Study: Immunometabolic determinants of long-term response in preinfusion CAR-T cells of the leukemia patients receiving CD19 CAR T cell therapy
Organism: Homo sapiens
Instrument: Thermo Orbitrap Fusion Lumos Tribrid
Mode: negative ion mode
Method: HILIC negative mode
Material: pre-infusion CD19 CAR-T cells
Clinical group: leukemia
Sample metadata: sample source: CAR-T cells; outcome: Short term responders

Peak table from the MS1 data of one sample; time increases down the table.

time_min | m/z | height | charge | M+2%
6.72 | 119.9470 | 7.0e4 | - | -
6.72 | 334.9386 | 4.5e4 | - | -
6.72 | 251.0706 | 3.1e4 | - | -
6.72 | 352.9383 | 3.1e4 | - | -
6.72 | 328.9590 | 2.8e4 | - | -
6.73 | 320.9971 | 8.6e4 | - | -
6.73 | 96.9696 | 4.4e4 | - | -
6.73 | 113.9890 | 4.2e4 | - | -
6.73 | 254.9066 | 3.2e4 | - | -
6.73 | 116.9286 | 2.5e5 | - | -
6.73 | 116.0354 | 2.4e5 | - | -
6.73 | 234.9759 | 8.3e4 | - | -
6.73 | 194.9061 | 6.0e4 | - | -
6.74 | 125.1252 | 1.4e5 | - | -
6.74 | 173.0041 | 5.2e4 | - | -
6.75 | 286.9119 | 1.4e5 | - | -
6.75 | 313.9311 | 8.8e4 | - | -
6.75 | 374.9201 | 4.4e4 | - | -
6.75 | 201.0259 | 4.0e4 | - | -
6.75 | 117.9287 | 3.1e4 | - | -
6.75 | 315.9274 | 3.0e4 | - | -
6.75 | 286.9508 | 2.9e4 | - | -
6.75 | 121.9441 | 2.7e4 | - | -
6.76 | 235.9536 | 1.6e5 | - | -
6.76 | 141.0220 | 8.2e4 | - | -
6.76 | 293.8910 | 2.9e4 | - | -
6.76 | 89.0268 | 2.9e4 | - | -
6.76 | 78.9590 | 2.7e4 | - | -
6.77 | 210.9313 | 1.5e5 | - | -
6.77 | 234.9216 | 6.7e4 | - | -
6.79 | 72.9931 | 2.2e5 | - | -
6.79 | 209.0994 | 4.1e4 | - | -
6.79 | 456.9233 | 3.4e4 | - | -
6.79 | 299.0062 | 3.3e4 | - | -
6.79 | 123.0088 | 2.7e4 | - | -
6.80 | 292.9458 | 9.2e4 | - | -
6.80 | 114.9363 | 4.7e4 | - | -
6.80 | 209.9339 | 4.5e4 | - | -
6.81 | 102.0197 | 1.8e5 | - | -
6.81 | 158.9391 | 1.3e5 | - | -
6.81 | 123.9021 | 3.8e4 | - | -
6.81 | 432.9536 | 3.4e4 | - | -
6.81 | 233.9785 | 2.8e4 | - | -
6.81 | 227.9731 | 2.7e4 | - | -
6.82 | 129.0194 | 1.6e5 | - | -
6.82 | 165.0193 | 1.2e5 | - | -
6.82 | 285.9997 | 1.1e5 | - | -
6.82 | 99.0087 | 9.5e4 | - | -
6.82 | 96.9763 | 9.0e4 | - | -
6.82 | 175.0248 | 8.5e4 | - | -
6.82 | 105.0194 | 5.1e4 | - | -
6.82 | 214.9683 | 4.3e4 | - | -
6.82 | 293.0812 | 3.3e4 | - | -
6.82 | 271.2331 | 3.2e4 | - | -
6.82 | 156.9443 | 2.9e4 | - | -
6.82 | 87.0088 | 2.9e5 | - | -
6.82 | 115.0401 | 2.6e5 | - | -
6.82 | 94.9806 | 2.1e5 | - | -
6.82 | 121.0297 | 1.7e5 | - | -
6.82 | 173.9575 | 1.5e5 | - | -
6.82 | 159.0663 | 1.4e5 | - | -
6.82 | 103.0401 | 1.1e5 | - | -
6.82 | 127.0764 | 1.1e5 | - | -
6.82 | 359.0510 | 7.2e4 | - | -
6.82 | 290.9687 | 5.3e4 | - | -
6.82 | 76.9700 | 5.2e4 | - | -
6.82 | 298.0839 | 4.9e4 | - | -
6.82 | 136.9912 | 4.2e4 | - | -
6.82 | 215.0923 | 4.0e4 | - | -
6.82 | 182.0805 | 3.0e4 | - | -
6.82 | 201.1137 | 3.0e4 | - | -
6.82 | 231.0875 | 2.7e4 | - | -
6.83 | 202.0895 | 3.0e5 | - | -
6.83 | 145.0506 | 2.4e5 | - | -
6.83 | 187.0976 | 2.4e5 | 1 | -
6.83 | 123.1157 | 2.1e5 | - | -
6.83 | 116.0717 | 1.6e5 | - | -
6.83 | 222.0989 | 1.0e5 | - | -
6.83 | 353.1024 | 8.4e4 | - | -
6.83 | 163.0611 | 7.1e4 | - | -
6.83 | 262.0695 | 6.2e4 | 1 | -
6.83 | 201.0773 | 5.6e4 | - | -
6.83 | 175.0613 | 5.0e4 | - | -
6.83 | 202.0389 | 4.7e4 | - | -
6.83 | 263.9398 | 4.5e4 | - | -
6.83 | 220.1096 | 3.5e4 | - | -
6.83 | 231.1235 | 3.3e4 | - | -
6.83 | 125.1190 | 3.3e4 | - | -
6.83 | 386.1051 | 3.1e4 | - | -
6.84 | 232.9789 | 1.6e5 | - | -
6.84 | 289.9993 | 3.3e4 | - | -
6.85 | 73.0295 | 2.7e5 | - | -
6.85 | 180.0666 | 2.3e5 | - | -
6.85 | 101.0244 | 2.2e5 | - | -
6.85 | 98.0248 | 2.1e5 | - | -
6.85 | 116.0255 | 2.1e5 | - | -
6.85 | 173.0819 | 1.7e5 | - | -
6.85 | 87.0452 | 1.6e5 | - | -
6.85 | 292.8915 | 1.4e5 | - | -
6.85 | 174.9546 | 1.3e5 | - | -
6.85 | 133.0143 | 1.2e5 | - | -
6.85 | 175.0248 | 8.2e4 | - | -
6.85 | 257.0280 | 7.4e4 | - | -
6.85 | 92.9280 | 7.3e4 | - | -
6.85 | 370.8686 | 6.7e4 | 1 | -
6.85 | 202.0487 | 6.5e4 | - | -
6.85 | 147.0299 | 5.5e4 | - | -
6.85 | 115.0037 | 5.2e4 | - | -
6.85 | 94.9250 | 5.2e4 | - | -
6.85 | 146.0459 | 4.9e4 | - | -
6.85 | 368.1562 | 4.4e4 | - | -
6.85 | 155.9470 | 4.2e4 | - | -
6.85 | 350.0832 | 4.2e4 | - | -
6.85 | 263.9497 | 3.9e4 | - | -
6.85 | 221.0039 | 3.3e4 | - | -
6.85 | 191.0197 | 3.0e4 | - | -
6.85 | 360.0428 | 2.7e4 | - | -
6.85 | 294.8881 | 2.6e4 | - | -
6.86 | 115.0401 | 2.6e5 | - | -
6.86 | 132.0303 | 3.5e4 | - | -
6.86 | 142.0873 | 3.5e4 | - | -
6.87 | 268.0802 | 2.0e5 | - | -
6.87 | 104.0100 | 1.6e5 | - | -
6.87 | 244.0358 | 3.9e4 | - | -
6.88 | 288.9088 | 6.5e4 | - | -
6.88 | 250.0864 | 3.5e4 | - | -
6.88 | 118.0412 | 3.0e4 | - | -
6.88 | 151.0402 | 2.8e4 | - | -
6.89 | 317.0644 | 2.4e5 | 1 | -
6.89 | 314.9278 | 1.4e5 | - | -
6.89 | 91.0301 | 1.2e5 | - | -
6.89 | 310.9021 | 1.1e5 | - | -
6.89 | 181.9662 | 9.5e4 | - | -
6.89 | 233.9242 | 9.3e4 | - | -
6.89 | 344.0834 | 8.9e4 | - | -
6.89 | 306.0863 | 7.3e4 | - | -
6.89 | 336.9096 | 5.4e4 | - | -
6.89 | 297.9726 | 5.3e4 | - | -
6.89 | 76.0121 | 3.7e4 | - | -
6.89 | 133.0521 | 3.4e4 | - | -
6.89 | 333.0740 | 3.4e4 | - | -
6.89 | 358.8916 | 3.2e4 | - | -
6.90 | 254.9610 | 2.7e5 | - | -
6.90 | 208.9844 | 2.5e5 | - | -
6.90 | 100.0041 | 2.1e5 | - | -
6.90 | 215.0325 | 1.9e5 | - | -
6.90 | 271.0039 | 1.8e5 | - | -
6.90 | 288.0134 | 1.8e5 | - | -
6.90 | 94.9806 | 1.7e5 | - | -
6.90 | 256.9609 | 1.6e5 | - | -
6.90 | 114.0561 | 1.3e5 | - | -
6.90 | 118.9694 | 1.3e5 | - | -
6.90 | 221.0526 | 1.2e5 | - | -
6.90 | 358.9459 | 1.2e5 | - | -
6.90 | 276.9428 | 1.1e5 | - | -
6.90 | 336.9642 | 7.7e4 | - | -
6.90 | 418.9131 | 6.2e4 | - | -
6.90 | 139.0013 | 5.9e4 | - | -
6.90 | 295.0646 | 5.8e4 | - | -
6.90 | 194.9399 | 4.9e4 | - | -
6.90 | 396.9305 | 3.7e4 | - | -
6.90 | 418.9681 | 2.9e4 | - | -
6.90 | 173.1184 | 2.9e4 | - | -
6.91 | 87.0087 | 2.5e5 | - | -
6.91 | 370.0164 | 2.0e5 | - | -
6.91 | 113.0245 | 1.1e5 | - | -
6.91 | 440.9494 | 7.2e4 | - | -
6.91 | 402.9998 | 7.0e4 | - | -
6.91 | 118.0299 | 5.6e4 | - | -
6.91 | 183.0760 | 5.4e4 | - | -
6.91 | 180.0375 | 4.1e4 | - | -
6.91 | 114.9362 | 3.3e4 | - | -
6.92 | 194.9890 | 2.5e5 | - | -
6.92 | 129.0558 | 2.1e5 | - | -
6.92 | 452.0198 | 1.6e5 | - | -
6.92 | 179.0560 | 1.6e5 | - | -
6.92 | 341.1088 | 1.3e5 | - | -
6.92 | 452.1347 | 7.4e4 | - | -
6.93 | 157.0118 | 3.1e5 | - | -
6.93 | 534.0230 | 1.1e5 | - | -
6.93 | 91.0302 | 1.1e5 | - | -
6.94 | 173.0527 | 1.0e5 | - | -
6.96 | 198.9758 | 3.1e5 | - | -
6.96 | 171.0274 | 2.4e5 | - | -
6.96 | 528.9855 | 1.9e5 | - | -
6.96 | 170.0068 | 1.8e5 | - | -
6.96 | 133.0021 | 1.5e5 | - | -
6.97 | 124.0016 | 2.7e5 | - | -
6.97 | 756.0430 | 2.4e5 | - | -
6.97 | 96.7565 | 2.2e5 | - | -
6.97 | 690.9952 | 2.0e5 | - | -
6.97 | 610.9893 | 1.6e5 | - | -
6.98 | 141.4427 | 2.9e5 | - | -
6.98 | 608.9915 | 2.8e5 | - | -
6.98 | 70.3390 | 2.8e5 | - | -
6.98 | 76.2570 | 2.5e5 | - | -
6.98 | 446.9818 | 2.4e5 | - | -
6.98 | 96.7583 | 2.3e5 | - | -
6.98 | 76.2557 | 2.0e5 | - | -
6.98 | 79.4505 | 1.9e5 | - | -
